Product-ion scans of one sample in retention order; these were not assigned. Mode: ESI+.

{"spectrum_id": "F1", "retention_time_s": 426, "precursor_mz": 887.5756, "peak_list": {"369.256": 1,"887.576": 100}}

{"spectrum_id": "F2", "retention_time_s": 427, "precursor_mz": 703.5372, "peak_list": {"68.998": 4,"81.037": 5,"84.996": 14,"95.054": 14,"96.997": 7,"97.071": 10,"99.014": 4,"108.999": 18,"109.072": 15,"111.088": 15,"123.089": 14,"125.105": 11,"127.012": 25,"137.107": 17,"145.025": 49,"151.125": 10,"207.191": 19,"225.204": 22,"226.208": 5,"243.217": 10,"299.246": 23,"300.249": 7,"369.255": 100,"370.258": 23,"371.261": 4,"387.266": 32,"388.270": 9,"523.468": 4}}

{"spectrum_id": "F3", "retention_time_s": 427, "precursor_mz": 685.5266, "peak_list": {"81.000": 6,"81.037": 5,"95.055": 11,"97.070": 7,"99.013": 5,"108.999": 21,"109.071": 9,"111.087": 10,"123.090": 11,"125.106": 4,"127.012": 14,"137.107": 8,"145.026": 5,"151.124": 5,"183.044": 11,"201.056": 5,"207.191": 9,"225.204": 12,"243.213": 6,"297.230": 7,"299.246": 96,"300.251": 20,"327.243": 17,"328.247": 4,"369.255": 100,"370.257": 29,"371.259": 4,"685.523": 5}}

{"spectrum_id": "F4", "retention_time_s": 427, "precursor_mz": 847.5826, "peak_list": {"84.995": 4,"96.998": 6,"97.071": 4,"103.008": 6,"108.999": 12,"111.088": 4,"123.090": 6,"125.104": 5,"127.011": 12,"137.107": 6,"145.023": 4,"159.042": 4,"183.044": 17,"201.056": 10,"207.193": 8,"225.204": 7,"243.214": 3,"297.231": 10,"299.246": 100,"300.248": 23,"327.243": 12,"369.255": 86,"370.258": 18,"387.267": 8,"407.271": 7,"425.283": 5,"443.294": 5,"523.469": 7}}

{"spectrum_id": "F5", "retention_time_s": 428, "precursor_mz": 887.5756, "peak_list": {"887.575": 100}}

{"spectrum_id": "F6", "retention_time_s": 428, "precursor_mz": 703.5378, "peak_list": {"81.036": 7,"83.052": 6,"84.996": 9,"95.055": 16,"96.997": 9,"97.070": 9,"108.999": 16,"109.072": 15,"111.088": 16,"123.089": 14,"125.106": 11,"127.012": 25,"137.107": 13,"145.025": 42,"151.125": 9,"207.192": 16,"225.204": 20,"226.208": 4,"243.215": 11,"261.227": 4,"299.246": 22,"300.249": 7,"369.255": 100,"370.258": 25,"371.263": 4,"387.267": 33,"388.269": 8,"523.470": 4}}

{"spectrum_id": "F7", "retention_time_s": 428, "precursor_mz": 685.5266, "peak_list": {"81.000": 6,"81.036": 5,"83.052": 4,"95.055": 14,"96.998": 5,"97.070": 7,"108.999": 29,"109.072": 12,"111.087": 8,"123.089": 10,"125.106": 8,"127.012": 12,"137.107": 13,"151.124": 10,"183.044": 10,"201.055": 7,"207.193": 8,"225.202": 13,"243.216": 4,"297.232": 5,"299.247": 100,"300.248": 24,"313.223": 4,"327.241": 16,"369.256": 90,"370.258": 23,"407.270": 4,"523.467": 6}}

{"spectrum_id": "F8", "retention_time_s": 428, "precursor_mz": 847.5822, "peak_list": {"81.000": 4,"84.996": 5,"108.999": 10,"111.087": 6,"123.089": 6,"125.106": 5,"127.012": 12,"137.107": 5,"145.027": 4,"183.044": 13,"201.057": 9,"207.192": 4,"225.204": 9,"226.207": 4,"243.215": 5,"297.230": 14,"299.246": 100,"300.249": 23,"301.251": 4,"327.241": 9,"369.255": 72,"370.258": 22,"371.262": 4,"387.266": 9,"407.273": 4,"425.285": 8,"443.297": 3,"523.466": 6}}

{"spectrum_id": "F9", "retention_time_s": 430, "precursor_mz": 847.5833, "peak_list": {"97.071": 4,"108.999": 7,"109.071": 5,"111.088": 9,"123.091": 4,"125.105": 7,"127.012": 15,"145.025": 4,"159.043": 5,"183.044": 14,"201.053": 8,"207.191": 4,"225.204": 7,"243.215": 4,"297.232": 8,"299.246": 100,"300.249": 19,"327.243": 8,"328.247": 4,"369.255": 75,"370.258": 21,"387.269": 8,"407.276": 7,"425.287": 5,"443.298": 5,"523.472": 6,"685.529": 4,"845.598": 4}}

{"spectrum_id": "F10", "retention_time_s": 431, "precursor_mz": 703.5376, "peak_list": {"81.000": 5,"81.037": 7,"83.052": 5,"84.996": 17,"85.068": 6,"95.054": 16,"96.998": 6,"97.070": 11,"108.999": 22,"109.072": 18,"111.088": 14,"123.089": 14,"125.105": 12,"127.012": 24,"137.107": 18,"145.025": 47,"151.124": 11,"165.141": 5,"207.192": 19,"225.204": 24,"243.215": 11,"299.247": 26,"300.250": 4,"369.255": 100,"370.258": 29,"387.266": 35,"388.268": 9,"523.471": 5}}

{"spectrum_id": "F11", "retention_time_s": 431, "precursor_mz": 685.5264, "peak_list": {"81.000": 5,"81.037": 4,"83.052": 5,"85.068": 5,"95.054": 17,"96.998": 5,"97.071": 4,"99.015": 4,"103.008": 4,"109.000": 18,"109.072": 12,"111.087": 9,"123.089": 10,"127.012": 13,"137.107": 8,"151.126": 4,"183.045": 8,"201.056": 7,"207.193": 9,"225.204": 9,"243.216": 6,"297.231": 11,"299.246": 95,"300.249": 21,"327.242": 16,"328.247": 5,"369.255": 100,"370.259": 19}}

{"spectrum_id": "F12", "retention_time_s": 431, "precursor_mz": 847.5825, "peak_list": {"95.054": 7,"96.998": 5,"103.009": 4,"109.001": 10,"109.072": 3,"125.106": 5,"127.012": 17,"137.106": 7,"145.025": 5,"151.128": 3,"183.044": 9,"201.056": 9,"207.192": 7,"225.204": 6,"243.219": 4,"297.230": 11,"299.246": 100,"300.248": 17,"301.249": 4,"327.240": 5,"369.255": 76,"370.255": 17,"383.274": 6,"387.265": 6,"407.275": 7,"425.286": 5,"443.296": 4,"523.473": 8}}

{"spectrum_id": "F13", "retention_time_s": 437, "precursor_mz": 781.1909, "peak_list": {"105.039": 2,"122.071": 2,"167.034": 2,"223.046": 4,"225.039": 4,"281.035": 2,"285.001": 5,"285.996": 2,"299.050": 6,"300.049": 4,"301.048": 5,"343.009": 2,"355.060": 13,"356.062": 11,"357.061": 10,"358.060": 4,"359.018": 4,"360.021": 6,"361.016": 6,"362.018": 3,"371.093": 3,"373.090": 6,"417.032": 2,"429.084": 2,"431.088": 3,"551.327": 3,"609.467": 3,"781.191": 100}}

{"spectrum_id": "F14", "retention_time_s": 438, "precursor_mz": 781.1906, "peak_list": {"122.069": 3,"124.058": 2,"167.033": 2,"223.045": 6,"224.045": 3,"225.042": 3,"284.997": 4,"285.999": 3,"286.997": 2,"299.049": 4,"300.050": 5,"301.047": 4,"355.062": 13,"356.064": 8,"357.059": 8,"358.061": 4,"359.018": 5,"360.019": 3,"361.017": 6,"371.092": 4,"372.091": 4,"373.094": 2,"431.085": 3,"607.387": 3,"609.469": 2,"610.473": 2,"663.452": 2,"781.192": 100}}

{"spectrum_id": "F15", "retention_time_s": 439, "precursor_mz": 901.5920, "peak_list": {"685.451": 1,"899.456": 1,"901.592": 100}}

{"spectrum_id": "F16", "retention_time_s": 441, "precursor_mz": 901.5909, "peak_list": {"565.446": 1,"646.350": 1,"685.439": 1,"739.535": 1,"901.591": 100}}

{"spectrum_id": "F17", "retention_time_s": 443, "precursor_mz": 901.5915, "peak_list": {"565.448": 1,"901.591": 100}}

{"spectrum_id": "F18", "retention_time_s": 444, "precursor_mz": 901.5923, "peak_list": {"565.440": 2,"645.349": 1,"739.508": 1,"901.591": 100}}

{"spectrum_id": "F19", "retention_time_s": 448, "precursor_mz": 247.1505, "peak_list": {"83.027": 4,"107.030": 5,"120.053": 8,"124.060": 100,"125.062": 7,"148.061": 25,"165.090": 10}}

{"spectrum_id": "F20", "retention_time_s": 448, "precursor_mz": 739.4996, "peak_list": {"194.981": 4,"196.972": 4,"198.954": 7,"497.268": 32,"498.272": 10,"551.463": 4,"551.506": 6,"563.460": 6,"564.471": 6,"565.443": 6,"566.436": 5,"569.382": 5,"683.386": 15,"685.426": 4,"737.495": 5,"739.499": 100}}

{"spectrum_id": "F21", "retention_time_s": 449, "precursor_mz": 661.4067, "peak_list": {"151.124": 3,"194.983": 100,"195.987": 5,"439.202": 8,"442.259": 4,"467.405": 22,"468.411": 10,"489.388": 5,"495.263": 25,"496.268": 6,"507.399": 5,"551.325": 16,"552.324": 5,"607.388": 7,"661.401": 15}}

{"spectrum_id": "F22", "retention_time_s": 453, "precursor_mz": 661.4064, "peak_list": {"176.969": 3,"194.983": 100,"439.200": 4,"467.403": 19,"468.410": 5,"489.386": 4,"490.389": 3,"495.264": 6,"551.328": 4,"661.404": 11}}

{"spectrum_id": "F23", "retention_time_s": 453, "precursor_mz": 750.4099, "peak_list": {"579.460": 17,"580.460": 8,"683.390": 4,"709.381": 100,"710.385": 51,"711.385": 44,"712.388": 19,"713.388": 4}}

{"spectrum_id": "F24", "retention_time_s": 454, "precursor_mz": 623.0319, "peak_list": {"269.924": 5,"287.936": 4,"289.930": 8,"290.916": 4,"291.925": 5,"311.936": 4,"331.943": 10,"333.941": 5,"351.951": 9,"353.947": 5,"393.964": 25,"413.969": 14,"415.968": 15,"455.982": 21,"457.978": 7,"475.988": 22,"477.985": 37,"478.983": 5,"540.003": 100,"541.006": 8,"558.013": 31,"623.031": 93}}

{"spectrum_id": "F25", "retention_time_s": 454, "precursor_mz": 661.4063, "peak_list": {"95.054": 4,"194.983": 100,"195.988": 4,"467.405": 22,"468.410": 8,"469.412": 3,"495.258": 4,"661.407": 10}}

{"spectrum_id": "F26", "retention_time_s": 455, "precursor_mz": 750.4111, "peak_list": {"579.459": 26,"580.461": 10,"683.390": 3,"709.384": 100,"710.386": 50,"711.382": 59,"712.386": 24}}

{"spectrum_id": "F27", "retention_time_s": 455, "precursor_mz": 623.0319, "peak_list": {"269.922": 5,"287.936": 5,"289.930": 7,"290.913": 5,"331.944": 11,"351.951": 8,"353.946": 5,"393.963": 23,"395.959": 4,"413.971": 14,"415.965": 16,"455.984": 19,"457.978": 5,"475.990": 21,"477.984": 44,"540.004": 100,"541.006": 9,"558.016": 37,"623.032": 100}}

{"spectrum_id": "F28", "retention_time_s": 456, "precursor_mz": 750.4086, "peak_list": {"579.459": 27,"580.459": 11,"683.386": 3,"709.381": 100,"710.385": 44,"711.381": 52,"712.385": 19,"713.384": 4}}

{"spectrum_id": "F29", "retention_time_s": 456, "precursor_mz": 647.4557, "peak_list": {"123.013": 3,"147.092": 8,"189.145": 5,"194.982": 5,"195.080": 3,"281.198": 5,"291.103": 7,"299.242": 8,"347.169": 20,"348.172": 6,"385.230": 4,"386.234": 3,"441.287": 18,"442.290": 6,"579.459": 49,"580.466": 13,"581.462": 5,"645.483": 3,"647.458": 100}}

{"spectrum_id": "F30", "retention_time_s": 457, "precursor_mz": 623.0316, "peak_list": {"269.922": 5,"289.933": 5,"290.915": 4,"331.945": 12,"333.941": 4,"351.950": 9,"352.937": 4,"353.947": 5,"373.958": 5,"393.963": 24,"413.969": 12,"415.967": 13,"455.981": 21,"457.979": 6,"475.989": 21,"477.984": 39,"478.984": 4,"540.004": 100,"541.004": 8,"558.014": 35,"623.032": 93}}

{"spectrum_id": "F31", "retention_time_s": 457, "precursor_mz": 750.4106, "peak_list": {"579.458": 34,"580.463": 10,"709.381": 100,"710.385": 49,"711.382": 54,"712.385": 18,"713.393": 3}}

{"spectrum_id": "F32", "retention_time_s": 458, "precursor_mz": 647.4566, "peak_list": {"147.091": 7,"194.985": 6,"291.102": 6,"299.252": 2,"300.248": 3,"347.167": 21,"348.175": 4,"385.228": 2,"441.286": 24,"442.294": 4,"579.459": 41,"580.464": 19,"581.464": 5,"591.389": 8,"592.398": 3,"647.460": 100}}

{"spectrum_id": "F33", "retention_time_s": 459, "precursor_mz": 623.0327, "peak_list": {"125.964": 5,"269.923": 4,"274.920": 5,"287.935": 5,"289.931": 9,"290.916": 5,"309.938": 4,"311.935": 4,"331.943": 14,"333.942": 5,"349.955": 4,"351.951": 10,"353.945": 5,"373.956": 6,"391.966": 5,"393.963": 23,"395.959": 7,"413.969": 17,"415.965": 18,"455.983": 24,"457.979": 6,"475.990": 23,"477.985": 46,"540.004": 100,"541.008": 9,"558.014": 34,"623.031": 95}}

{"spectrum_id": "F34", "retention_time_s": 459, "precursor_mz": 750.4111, "peak_list": {"579.459": 24,"580.466": 7,"709.383": 100,"710.387": 50,"711.383": 49,"712.387": 19,"713.387": 3}}

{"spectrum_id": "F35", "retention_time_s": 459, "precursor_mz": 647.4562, "peak_list": {"147.091": 12,"194.984": 4,"281.196": 5,"291.104": 7,"292.105": 3,"299.243": 2,"347.167": 17,"348.168": 5,"403.230": 5,"441.286": 18,"442.287": 5,"579.458": 40,"580.466": 17,"581.467": 5,"591.395": 3,"647.458": 100}}

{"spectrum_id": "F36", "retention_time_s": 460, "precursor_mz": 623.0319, "peak_list": {"125.966": 5,"269.923": 7,"287.936": 5,"289.931": 7,"290.916": 6,"291.925": 4,"329.945": 4,"331.943": 13,"351.950": 9,"353.943": 6,"373.956": 6,"393.964": 25,"413.970": 18,"415.967": 15,"455.983": 22,"457.980": 8,"475.990": 26,"477.985": 41,"540.004": 100,"541.007": 11,"558.015": 32,"623.031": 92}}

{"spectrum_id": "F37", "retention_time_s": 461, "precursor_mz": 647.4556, "peak_list": {"147.091": 7,"189.141": 4,"194.983": 9,"235.033": 3,"281.196": 5,"291.103": 8,"291.938": 3,"347.168": 16,"348.172": 2,"403.233": 4,"441.289": 20,"442.293": 5,"443.299": 4,"479.272": 2,"579.459": 37,"580.465": 21,"591.398": 3,"592.400": 3,"647.462": 100}}

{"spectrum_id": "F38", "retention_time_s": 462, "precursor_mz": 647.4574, "peak_list": {"147.092": 8,"148.094": 2,"189.140": 3,"190.150": 2,"194.981": 3,"291.100": 8,"299.245": 4,"347.169": 21,"348.172": 6,"403.238": 3,"437.184": 3,"441.288": 20,"442.287": 4,"521.419": 2,"522.421": 2,"579.455": 26,"580.462": 6,"591.406": 3,"592.400": 3,"593.477": 2,"647.459": 100}}

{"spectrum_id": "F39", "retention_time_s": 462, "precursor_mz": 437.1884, "peak_list": {"123.012": 5,"183.125": 7,"229.137": 6,"267.105": 6,"303.107": 5,"434.300": 5,"435.212": 7,"437.188": 100}}

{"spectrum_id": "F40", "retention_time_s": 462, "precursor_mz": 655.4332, "peak_list": {"95.053": 4,"121.999": 5,"160.019": 9,"194.983": 7,"255.118": 3,"269.230": 4,"283.251": 6,"284.253": 4,"311.288": 5,"312.241": 5,"344.212": 5,"417.233": 4,"445.268": 19,"446.267": 6,"460.291": 91,"461.292": 25,"462.299": 4,"463.295": 3,"467.405": 13,"561.451": 3,"655.433": 100}}

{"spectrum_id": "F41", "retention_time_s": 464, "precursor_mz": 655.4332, "peak_list": {"194.984": 6,"283.253": 7,"312.240": 3,"344.215": 4,"417.232": 5,"445.266": 31,"446.268": 5,"460.290": 100,"461.293": 30,"462.297": 5,"467.408": 9,"468.411": 3,"478.299": 6,"655.433": 87}}

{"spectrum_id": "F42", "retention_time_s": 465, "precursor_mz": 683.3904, "peak_list": {"198.954": 95,"216.968": 21,"311.281": 8,"381.120": 5,"419.172": 12,"423.180": 5,"441.151": 11,"456.270": 8,"475.233": 7,"495.266": 6,"551.324": 6,"680.489": 58,"681.274": 6,"681.425": 13,"681.497": 30,"683.387": 100}}

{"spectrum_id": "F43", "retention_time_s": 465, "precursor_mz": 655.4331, "peak_list": {"194.982": 4,"417.236": 3,"443.288": 5,"445.266": 36,"446.270": 8,"460.290": 99,"461.295": 33,"462.298": 4,"467.405": 6,"478.303": 5,"655.434": 100}}

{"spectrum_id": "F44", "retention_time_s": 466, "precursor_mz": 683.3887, "peak_list": {"176.971": 6,"184.866": 5,"198.955": 100,"216.968": 16,"283.245": 6,"287.190": 7,"311.281": 7,"325.065": 11,"381.130": 6,"383.132": 5,"419.177": 5,"423.186": 6,"441.153": 5,"467.404": 5,"476.250": 6,"680.486": 11,"681.264": 5,"681.414": 18,"681.495": 12,"683.388": 97}}

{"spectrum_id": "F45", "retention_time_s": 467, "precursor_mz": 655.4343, "peak_list": {"194.983": 5,"255.123": 4,"417.231": 3,"443.286": 3,"445.266": 28,"446.272": 6,"460.293": 100,"461.295": 28,"462.296": 6,"467.411": 7,"655.434": 98}}

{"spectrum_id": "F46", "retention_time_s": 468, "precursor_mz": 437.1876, "peak_list": {"235.121": 5,"267.096": 6,"303.112": 6,"326.192": 11,"435.224": 7,"437.190": 100}}

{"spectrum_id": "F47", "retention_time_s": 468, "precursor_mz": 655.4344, "peak_list": {"194.984": 5,"255.119": 3,"445.266": 32,"446.268": 11,"460.291": 97,"461.295": 34,"462.296": 7,"467.405": 5,"478.304": 3,"655.434": 100}}

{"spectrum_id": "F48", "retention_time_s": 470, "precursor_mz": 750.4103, "peak_list": {"709.382": 100,"710.385": 49,"711.382": 53,"712.384": 21,"713.384": 3}}

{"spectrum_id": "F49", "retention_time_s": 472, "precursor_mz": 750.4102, "peak_list": {"709.383": 100,"710.387": 46,"711.383": 53,"712.385": 19,"713.387": 3}}

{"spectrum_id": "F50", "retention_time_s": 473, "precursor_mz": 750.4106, "peak_list": {"709.383": 100,"710.386": 51,"711.382": 54,"712.386": 21,"713.388": 4}}

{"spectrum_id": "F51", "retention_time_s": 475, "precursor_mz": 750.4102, "peak_list": {"709.383": 100,"710.387": 48,"711.382": 54,"712.385": 22,"713.389": 4}}

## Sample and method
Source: Micrococcus sp.
Instrument: impact HD
Extract: SPE HLB, 100% MeOH elution
Medium: TSB
Setting: human skin isolate
Material: culture extract of skin isolate
Data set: Human Skin Microbiome Isolates
Keywords: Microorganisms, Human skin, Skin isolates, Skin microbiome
